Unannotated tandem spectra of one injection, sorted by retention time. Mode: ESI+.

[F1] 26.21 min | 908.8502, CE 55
msms = [(70.1076, 83), (75.8686, 69), (93.6203, 76), (311.7963, 85), (442.5142, 79), (868.6278, 100)]

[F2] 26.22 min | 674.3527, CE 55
msms = [(91.9713, 80), (94.0300, 82), (160.8332, 86), (206.9565, 100), (230.8206, 87), (568.5415, 89), (671.0981, 92)]

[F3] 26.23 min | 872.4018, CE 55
msms = [(67.8684, 91), (87.3715, 99), (95.2639, 93), (112.8933, 87), (125.4542, 98), (129.8993, 93), (225.0647, 100)]

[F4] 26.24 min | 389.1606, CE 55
msms = [(92.6687, 83), (99.7015, 81), (119.7541, 86), (170.0062, 100), (211.8056, 77), (266.6469, 79), (292.5944, 97), (334.0523, 87)]

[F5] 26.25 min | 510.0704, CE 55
msms = [(115.1140, 100), (124.1041, 94), (124.1657, 86), (279.2171, 86)]

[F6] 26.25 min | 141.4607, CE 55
msms = [(51.9264, 75), (54.0511, 74), (55.3167, 78), (55.6748, 80), (86.4939, 96), (93.5372, 97), (105.3271, 100), (129.1426, 98)]

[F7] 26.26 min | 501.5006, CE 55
msms = [(53.5359, 71), (54.5573, 81), (57.6967, 73), (70.3811, 96), (93.0742, 98), (108.0806, 89), (140.2898, 91), (230.3588, 100), (379.7765, 95)]

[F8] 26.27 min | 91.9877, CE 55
msms = [(52.3177, 77), (60.2318, 100), (69.5350, 97)]

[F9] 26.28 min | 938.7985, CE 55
msms = [(82.2823, 86), (82.3594, 79), (173.1970, 98), (234.0838, 93), (293.8434, 100)]

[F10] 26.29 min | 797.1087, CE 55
msms = [(56.0481, 88), (84.9813, 89), (157.1659, 100), (414.8266, 96)]

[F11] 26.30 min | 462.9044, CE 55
msms = [(64.9887, 76), (89.6847, 91), (124.9203, 91), (131.9593, 91), (211.3142, 100)]

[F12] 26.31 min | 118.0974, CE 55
msms = [(55.4112, 87), (63.3178, 100), (69.5570, 86), (82.0947, 91), (97.3685, 84)]

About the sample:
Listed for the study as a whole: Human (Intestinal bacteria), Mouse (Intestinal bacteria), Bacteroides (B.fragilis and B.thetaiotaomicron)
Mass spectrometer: Thermo Q-Exactive HF
This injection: material: microbial cells; method: Fmoc-derivatization-LC-HRMS; treatment: 13C-labelled inulin tracer; time: 24 h; sample source: mouse feces
Project: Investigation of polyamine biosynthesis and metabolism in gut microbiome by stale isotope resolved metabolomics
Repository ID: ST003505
